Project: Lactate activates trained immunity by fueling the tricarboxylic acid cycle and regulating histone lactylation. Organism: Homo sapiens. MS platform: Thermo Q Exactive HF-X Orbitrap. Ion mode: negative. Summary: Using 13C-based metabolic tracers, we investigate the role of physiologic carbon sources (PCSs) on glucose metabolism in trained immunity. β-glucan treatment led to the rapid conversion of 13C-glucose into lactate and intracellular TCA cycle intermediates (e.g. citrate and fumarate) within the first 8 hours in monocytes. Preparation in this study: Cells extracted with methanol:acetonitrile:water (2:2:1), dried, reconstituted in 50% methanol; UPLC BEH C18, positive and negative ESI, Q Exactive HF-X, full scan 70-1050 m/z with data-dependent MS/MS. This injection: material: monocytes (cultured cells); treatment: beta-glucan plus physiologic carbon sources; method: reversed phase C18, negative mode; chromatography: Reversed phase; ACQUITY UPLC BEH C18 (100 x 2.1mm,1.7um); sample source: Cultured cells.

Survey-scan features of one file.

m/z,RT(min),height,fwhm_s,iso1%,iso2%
743.545,12.31,2.1e4,22,-,-
747.499,12.31,1.5e4,8,-,-
868.575,12.33,1.3e4,15,49,-
834.532,12.35,1.6e4,24,-,-
742.541,12.36,5.2e4,23,-,-
864.580,12.36,5.0e4,12,58,17
559.474,12.36,4.9e4,10,-,-
942.553,12.36,3.6e4,12,56,16
171.078,12.36,3.6e4,204,-,-
924.579,12.36,3.1e4,9,68,29
837.531,12.36,1.6e4,8,-,-
693.546,12.36,1.3e4,22,-,-
450.316,12.36,1.3e4,21,-,-
151.061,12.36,1.2e4,45,-,-
806.595,12.36,1.2e4,11,-,-
674.516,12.36,1.1e4,9,-,-
593.869,12.36,1.1e4,3,-,-
135.031,12.36,1.6e4,77,-,-
736.494,12.37,2.8e4,9,48,-
351.327,12.38,1.6e4,5,21,-
815.490,12.38,9.8e3,9,-,-
883.538,12.39,3.5e4,15,58,-
560.477,12.39,2.3e4,9,17,-
820.516,12.39,2.1e4,9,52,-
694.484,12.39,1.6e4,9,51,-
671.467,12.39,1.4e4,8,38,-
693.547,12.39,1.2e4,6,-,-
833.604,12.39,9.4e3,13,-,-
145.051,12.40,2.1e4,5,-,-
592.364,12.41,5.6e4,24,74,-
75.009,12.42,6.5e4,13,-,-
724.522,12.42,2.1e4,15,22,-
593.368,12.43,1.8e4,23,-,-
826.554,12.43,1.6e4,10,-,-
898.583,12.43,1.5e4,11,39,-
681.511,12.43,1.1e4,9,54,62
832.601,12.45,4.4e4,15,-,-
817.506,12.45,1.6e4,6,58,-
808.517,12.45,1.7e4,15,55,-
616.366,12.45,1.4e4,22,-,-
922.585,12.45,9.6e3,19,-,-
824.548,12.46,1.0e5,10,51,-
871.538,12.47,2.3e5,8,49,14
831.598,12.47,1.4e5,15,-,-
303.797,12.47,1.3e4,8,-,-
722.516,12.48,2.1e5,15,41,-
764.518,12.48,7.7e4,10,18,-
84.725,12.48,2.2e4,8,-,-
830.498,12.48,1.6e4,8,53,-
769.506,12.48,1.2e4,5,-,-
376.927,12.48,1.0e4,20,-,-
878.597,12.48,9.6e3,12,-,-
807.521,12.49,9.9e3,7,-,-
145.051,12.50,1.6e4,3,-,-
616.867,12.51,1.4e4,21,-,-
811.572,12.53,4.4e4,15,-,-
804.522,12.53,2.9e4,10,58,-
690.607,12.53,2.6e4,28,-,-
598.505,12.54,1.1e4,9,42,-
771.522,12.55,1.7e5,9,-,-
918.551,12.55,4.3e4,15,-,-
765.531,12.55,1.6e4,15,-,-
94.509,12.56,9.1e4,9,-,-
774.512,12.56,8.9e4,20,50,-
810.569,12.56,7.1e4,15,-,-
744.499,12.56,5.4e4,10,49,-
94.621,12.56,3.6e4,9,-,-
748.533,12.56,2.9e4,11,54,-
212.643,12.56,2.2e4,10,-,-
85.839,12.56,2.1e4,11,-,-
759.522,12.56,2.1e4,11,-,-
829.582,12.56,1.9e4,15,-,-
790.543,12.56,1.5e4,12,-,-
746.516,12.56,1.1e4,5,-,-
212.893,12.56,1.0e4,9,-,-
709.484,12.57,7.8e4,9,46,9
673.485,12.57,6.0e4,10,41,-
904.573,12.57,1.2e4,18,-,-
919.555,12.59,2.4e4,14,-,-
775.541,12.59,1.8e4,13,-,-
902.558,12.60,1.9e4,10,59,-
832.553,12.60,1.6e4,10,56,-
850.613,12.60,1.6e4,10,49,-
808.553,12.60,1.5e4,11,-,-
760.526,12.60,1.3e4,11,-,-
850.604,12.60,1.0e4,11,76,-
145.051,12.61,1.8e4,8,-,-
691.610,12.61,1.3e4,22,42,-
702.519,12.62,2.1e4,14,-,-
860.585,12.64,4.4e4,16,-,-
701.516,12.64,4.2e4,16,-,-
801.551,12.64,2.3e4,14,-,-
924.563,12.64,2.0e4,11,66,21
796.517,12.64,1.2e4,11,42,-
83.058,12.65,1.7e5,3,-,-
892.575,12.66,1.3e4,10,-,-
856.554,12.67,3.3e4,11,50,21
826.542,12.67,3.0e4,7,58,16
861.589,12.67,2.1e4,17,-,-
795.522,12.67,1.1e4,12,-,-
813.551,12.68,3.4e4,11,-,-
533.457,12.68,9.7e3,15,-,-
747.467,12.69,2.2e4,6,57,-
887.560,12.69,1.1e4,8,-,-
759.501,12.69,2.0e4,9,59,-
800.548,12.70,4.8e4,14,-,-
594.511,12.70,2.5e4,10,41,-
748.536,12.70,2.3e4,8,-,-
393.285,12.70,1.6e4,34,22,-
854.590,12.70,1.4e4,12,-,-
769.506,12.70,9.6e3,6,-,-
812.548,12.71,6.5e4,12,-,-
885.554,12.71,5.2e4,10,53,-
187.128,12.71,2.5e4,9,-,-
186.879,12.71,1.3e4,11,41,-
83.058,12.72,2.3e5,5,-,-
83.169,12.72,1.0e5,9,-,-
186.877,12.72,5.3e4,10,-,-
847.539,12.72,3.5e4,10,68,-
815.487,12.72,3.2e4,9,53,15
838.592,12.72,2.1e4,13,-,-
840.521,12.72,1.5e4,14,44,-
83.280,12.72,1.4e4,9,-,-
381.374,12.73,1.7e4,8,24,-
135.031,12.74,1.3e4,3,-,-
836.586,12.75,1.4e5,12,54,-
792.559,12.75,2.4e4,21,48,-
747.448,12.75,1.2e4,7,-,-
814.555,12.75,9.4e3,10,-,-
390.906,12.76,2.0e4,31,-,-
778.543,12.76,1.2e4,10,41,-
752.528,12.76,1.1e4,11,-,-
809.521,12.76,9.5e3,12,-,-
740.517,12.78,2.8e4,9,-,-
135.031,12.78,1.2e4,3,-,-
168.949,12.79,2.1e4,35,-,-
738.510,12.80,2.4e5,10,44,-
900.579,12.80,1.2e5,9,53,17
880.611,12.80,7.1e4,8,56,21
235.121,12.80,1.1e4,6,-,-
862.565,12.82,7.3e4,6,49,16
840.581,12.82,2.2e4,6,49,-
750.549,12.82,1.5e4,6,39,-
775.532,12.83,9.0e4,5,50,14
91.843,12.83,4.2e4,4,-,-
180.985,12.83,3.1e4,34,-,-
83.065,12.83,2.1e4,4,-,-
777.511,12.83,1.9e4,7,-,-
698.516,12.83,1.8e4,5,45,-
622.543,12.83,1.6e4,5,40,-
135.031,12.83,1.3e4,9,-,-
91.954,12.83,1.3e4,4,-,-
206.643,12.83,1.0e4,4,-,-
802.541,12.83,1.0e4,10,-,-
788.527,12.84,6.2e4,5,49,15
685.484,12.84,2.3e4,5,40,-
797.537,12.84,1.2e5,7,52,-
191.020,12.84,7.9e4,2,-,-
920.569,12.84,4.2e4,3,49,-
815.556,12.84,2.3e4,4,40,-
773.516,12.84,1.7e4,4,-,-
859.538,12.84,1.3e4,3,76,-
878.559,12.84,1.1e4,3,53,-
783.521,12.84,1.1e4,6,-,-
962.540,12.84,1.1e4,3,-,-
110.976,12.85,5.5e4,3,-,-
149.009,12.85,4.6e4,4,-,-
708.530,12.85,3.3e4,2,-,-
174.956,12.85,2.9e4,4,-,-
681.511,12.85,2.1e4,3,34,25
98.965,12.85,1.5e4,2,-,-
115.921,12.86,2.6e4,8,-,-
145.051,12.87,6.3e4,5,-,-
117.019,12.87,5.3e4,5,-,-
111.009,12.87,3.4e4,23,-,-
216.909,12.87,3.3e4,3,-,-
100.934,12.87,3.2e4,6,-,-
98.956,12.87,2.3e4,4,-,-
238.891,12.87,1.3e4,3,-,-
111.007,12.87,1.2e4,3,-,-
220.965,12.87,1.2e4,4,-,-
130.944,12.87,1.1e4,5,-,-
138.938,12.87,1.0e4,9,-,-
191.020,12.88,1.8e5,7,-,-
122.907,12.88,9.8e4,25,-,-
186.930,12.88,6.3e4,3,-,-
205.035,12.88,6.2e4,9,-,-
254.917,12.88,5.7e4,3,-,-
166.970,12.88,4.6e4,7,-,-
118.942,12.88,3.0e4,4,-,-
163.025,12.88,2.9e4,8,-,-
161.894,12.88,1.9e4,10,-,-
260.873,12.88,1.8e4,3,-,-
147.030,12.88,1.8e4,26,-,-
322.904,12.88,1.7e4,3,-,-
145.014,12.88,1.6e4,33,-,-
164.948,12.88,1.4e4,4,-,-
187.889,12.88,1.4e4,9,-,-
188.888,12.88,1.3e4,11,-,-
328.861,12.88,1.2e4,2,-,-
